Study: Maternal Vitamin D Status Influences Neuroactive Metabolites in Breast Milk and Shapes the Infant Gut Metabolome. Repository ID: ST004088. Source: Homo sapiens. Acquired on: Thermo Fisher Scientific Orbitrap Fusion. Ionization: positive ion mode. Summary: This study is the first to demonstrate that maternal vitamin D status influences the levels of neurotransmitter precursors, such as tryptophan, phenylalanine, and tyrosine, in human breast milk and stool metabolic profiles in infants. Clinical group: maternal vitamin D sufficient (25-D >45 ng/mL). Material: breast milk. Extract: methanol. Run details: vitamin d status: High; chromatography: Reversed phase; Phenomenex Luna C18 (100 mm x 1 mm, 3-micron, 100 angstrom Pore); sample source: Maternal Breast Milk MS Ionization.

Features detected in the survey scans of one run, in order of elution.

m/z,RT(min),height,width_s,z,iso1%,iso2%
185.117,2.83,3.0e4,456,-,-,-
371.227,2.83,2.1e4,28,-,-,-
446.119,2.83,2.0e4,62,-,-,-
166.053,2.83,1.9e4,11,-,-,-
253.180,2.83,1.6e4,447,-,-,-
373.098,2.83,1.5e4,200,-,-,-
255.123,2.83,1.3e4,45,-,-,-
163.115,2.84,1.7e4,31,-,-,-
135.080,2.84,1.4e4,209,-,-,-
169.052,2.84,1.4e4,6,-,-,-
162.099,2.85,1.6e4,132,-,-,-
131.070,2.85,1.4e4,296,-,-,-
257.247,2.86,3.5e4,77,-,-,-
183.174,2.86,1.6e4,343,-,-,-
362.240,2.86,5.0e4,97,-,-,-
229.216,2.86,3.5e4,59,-,-,-
219.123,2.86,3.4e4,165,-,-,-
288.966,2.86,2.9e4,21,-,-,-
297.315,2.86,1.6e4,57,-,-,-
381.255,2.86,1.5e4,64,-,-,-
444.051,2.87,2.4e4,46,-,-,-
371.585,2.87,2.0e4,11,-,-,-
387.310,2.88,2.8e4,50,-,-,-
270.287,2.88,1.7e4,38,-,-,-
133.050,2.88,1.5e4,78,-,-,-
187.133,2.88,1.3e4,408,-,-,-
118.943,2.89,7.3e4,203,-,-,-
164.948,2.89,4.2e4,161,-,-,-
223.133,2.89,1.6e4,279,-,-,-
371.344,2.90,2.8e4,4,-,-,-
445.048,2.90,2.6e4,45,-,-,-
146.938,2.90,1.9e4,64,-,-,-
343.575,2.90,1.3e4,5,-,-,-
277.180,2.91,1.1e5,191,-,-,-
283.300,2.91,1.7e4,105,-,-,-
447.116,2.91,1.5e4,126,-,-,-
404.345,2.91,1.4e4,22,-,-,-
241.107,2.91,1.3e4,45,-,-,-
109.065,2.91,1.8e4,340,-,-,-
434.301,2.91,1.7e4,21,-,-,-
136.953,2.92,5.3e4,243,-,-,-
286.969,2.92,4.6e4,22,-,-,-
285.279,2.92,1.5e4,140,-,-,-
186.131,2.93,3.0e4,292,-,-,-
372.101,2.93,1.9e4,35,-,-,-
214.107,2.93,1.5e4,479,-,-,-
169.052,2.93,1.5e4,8,-,-,-
636.223,2.94,4.8e4,15,-,-,-
166.072,2.94,4.2e4,6,-,-,-
135.945,2.94,3.3e4,268,-,-,-
515.630,2.94,5.6e4,14,-,-,-
266.183,2.94,1.6e4,168,-,-,-
346.075,2.94,1.4e4,8,-,-,-
271.263,2.94,1.4e4,111,-,-,-
335.567,2.94,1.4e4,11,-,-,-
403.342,2.95,5.2e4,49,-,-,-
616.207,2.95,1.5e4,16,-,-,-
451.290,2.95,1.5e4,40,-,-,-
500.178,2.96,5.6e4,10,2,39,-
615.153,2.96,4.8e4,8,1,23,-
491.173,2.96,2.6e4,8,-,-,-
211.096,2.96,1.6e4,224,-,-,-
369.319,2.96,1.6e4,14,-,-,-
310.212,2.96,1.3e4,25,-,-,-
292.103,2.97,9.1e4,11,-,-,-
345.573,2.97,4.5e4,11,-,-,-
516.631,2.97,2.3e4,14,-,-,-
346.571,2.97,1.7e4,9,-,-,-
336.587,2.98,3.0e4,15,-,-,-
151.042,2.98,1.5e4,123,-,-,-
344.573,2.99,1.0e5,13,2,37,-
432.171,2.99,4.2e4,85,-,-,-
200.044,2.99,2.1e4,17,-,-,-
516.131,3.00,1.9e4,15,-,-,-
573.207,3.00,1.8e4,13,-,-,-
527.138,3.01,5.5e4,12,1,45,-
151.075,3.01,1.8e4,294,-,-,-
526.634,3.01,1.8e4,12,-,-,-
130.058,3.01,1.5e4,483,-,-,-
151.024,3.03,2.0e4,213,-,-,-
169.052,3.03,1.6e4,3,-,-,-
265.253,3.03,1.3e4,83,-,-,-
377.325,3.03,1.3e4,8,-,-,-
527.639,3.03,2.6e4,11,-,-,-
317.196,3.04,1.4e4,76,-,-,-
169.052,3.05,1.6e4,4,-,-,-
190.020,3.05,2.5e4,40,-,-,-
371.285,3.06,2.4e4,6,-,-,-
372.332,3.06,2.3e4,8,-,-,-
371.356,3.06,1.9e4,36,-,-,-
397.042,3.07,1.4e4,48,-,-,-
185.031,3.08,1.7e4,11,-,-,-
229.086,3.09,1.6e4,256,-,-,-
237.185,3.10,1.4e4,81,-,-,-
511.151,3.12,3.1e4,10,-,-,-
219.538,3.13,1.6e4,11,-,-,-
533.154,3.15,1.7e4,37,-,-,-
371.361,3.15,1.6e4,9,-,-,-
169.052,3.15,1.4e4,3,-,-,-
371.083,3.16,6.5e4,47,2,33,-
